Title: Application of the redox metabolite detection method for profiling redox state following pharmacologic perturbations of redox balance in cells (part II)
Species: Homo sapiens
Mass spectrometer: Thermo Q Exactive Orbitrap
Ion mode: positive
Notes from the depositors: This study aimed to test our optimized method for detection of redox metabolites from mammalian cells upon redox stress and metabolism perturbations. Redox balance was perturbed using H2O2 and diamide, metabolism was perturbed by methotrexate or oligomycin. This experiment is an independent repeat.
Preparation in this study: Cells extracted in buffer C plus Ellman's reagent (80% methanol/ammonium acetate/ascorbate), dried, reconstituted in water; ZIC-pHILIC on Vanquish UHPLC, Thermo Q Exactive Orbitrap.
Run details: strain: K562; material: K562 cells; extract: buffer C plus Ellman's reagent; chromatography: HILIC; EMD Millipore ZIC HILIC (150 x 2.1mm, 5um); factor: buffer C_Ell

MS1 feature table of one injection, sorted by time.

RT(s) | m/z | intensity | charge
1056 | 198.001 | 8.7e4 | -
1056 | 459.190 | 6.6e4 | -
1056 | 219.982 | 6.4e4 | -
1056 | 193.143 | 5.3e4 | -
1058 | 158.096 | 7.8e4 | -
1058 | 120.972 | 6.3e4 | -
1058 | 297.959 | 5.7e4 | -
1058 | 287.221 | 5.6e4 | -
1060 | 621.317 | 5.3e4 | -
1060 | 86.060 | 5.2e4 | -
1060 | 273.959 | 5.2e4 | -
1062 | 291.639 | 5.9e4 | -
1062 | 146.171 | 5.0e4 | -
1065 | 141.091 | 5.9e4 | -
1067 | 152.128 | 6.1e4 | -
1073 | 709.789 | 1.1e5 | -
1073 | 710.219 | 9.1e4 | -
1073 | 621.441 | 7.2e4 | -
1076 | 197.016 | 7.9e4 | -
1076 | 414.005 | 6.6e4 | -
1080 | 296.925 | 1.2e5 | -
1080 | 621.316 | 7.0e4 | -
1080 | 212.105 | 5.4e4 | -
1084 | 212.084 | 6.0e4 | -
1084 | 120.023 | 5.3e4 | -
1087 | 143.039 | 1.9e5 | -
1087 | 136.950 | 1.0e5 | -
1087 | 274.943 | 5.3e4 | -
1089 | 374.902 | 5.5e4 | -
1091 | 146.159 | 4.9e4 | -
1095 | 162.929 | 1.5e5 | -
1097 | 218.948 | 1.3e5 | -
1097 | 212.086 | 5.6e4 | -
1102 | 84.044 | 5.8e4 | -
1106 | 362.897 | 7.0e4 | -
1106 | 181.939 | 6.9e4 | -
1111 | 144.927 | 9.0e4 | -
1111 | 203.187 | 6.6e4 | -
1111 | 146.159 | 5.4e4 | -
1113 | 186.912 | 2.6e5 | -
1113 | 202.921 | 2.5e5 | -
1113 | 140.971 | 2.1e5 | -
1113 | 186.944 | 1.9e5 | -
1113 | 177.148 | 4.9e4 | -
1113 | 177.091 | 4.9e4 | -
1115 | 226.904 | 2.5e5 | -
1115 | 266.896 | 1.8e5 | -
1115 | 268.893 | 1.7e5 | -
1115 | 308.885 | 1.6e5 | -
1115 | 180.964 | 1.6e5 | -
1115 | 484.894 | 1.4e5 | -
1115 | 374.856 | 1.4e5 | -
1115 | 226.936 | 1.3e5 | -
1115 | 332.868 | 9.5e4 | -
1115 | 414.849 | 8.9e4 | -
1115 | 398.872 | 8.7e4 | -
1115 | 464.843 | 6.5e4 | -
1115 | 206.943 | 6.4e4 | -
1115 | 242.914 | 6.0e4 | -
1115 | 312.906 | 6.0e4 | -
1115 | 169.122 | 5.7e4 | -
1117 | 286.927 | 1.1e5 | -
1117 | 546.793 | 8.4e4 | -
1117 | 482.822 | 7.7e4 | -
1117 | 378.878 | 7.7e4 | -
1117 | 484.842 | 7.2e4 | -
1117 | 652.756 | 7.1e4 | -
1117 | 398.839 | 6.1e4 | -
1117 | 444.850 | 6.1e4 | -
1119 | 146.171 | 6.0e4 | -
1119 | 551.812 | 5.0e4 | -
1122 | 235.169 | 1.0e5 | -
1122 | 195.101 | 9.6e4 | -
1124 | 130.957 | 2.4e5 | -
1124 | 89.107 | 7.7e4 | -
1124 | 463.146 | 6.7e4 | -
1124 | 890.708 | 5.8e4 | -
1126 | 256.058 | 1.4e5 | -
1126 | 250.187 | 6.7e4 | -
1128 | 317.191 | 1.6e5 | -
1128 | 136.021 | 1.4e5 | -
1128 | 128.936 | 1.4e5 | -
1128 | 373.096 | 1.0e5 | -
1128 | 304.247 | 8.8e4 | -
1130 | 128.947 | 8.5e5 | -
1132 | 212.032 | 8.8e5 | -
1132 | 234.929 | 4.5e5 | -
1132 | 815.746 | 4.0e5 | -
1132 | 762.763 | 3.6e5 | -
1132 | 835.755 | 2.6e5 | -
1132 | 837.726 | 2.3e5 | -
1132 | 877.744 | 2.1e5 | -
1132 | 252.024 | 1.7e5 | -
1132 | 84.963 | 1.5e5 | -
1132 | 119.085 | 1.5e5 | -
1132 | 613.337 | 1.5e5 | -
1132 | 70.754 | 1.4e5 | -
1132 | 307.895 | 1.3e5 | -
1134 | 612.836 | 1.0e6 | -
1134 | 623.827 | 8.6e5 | -
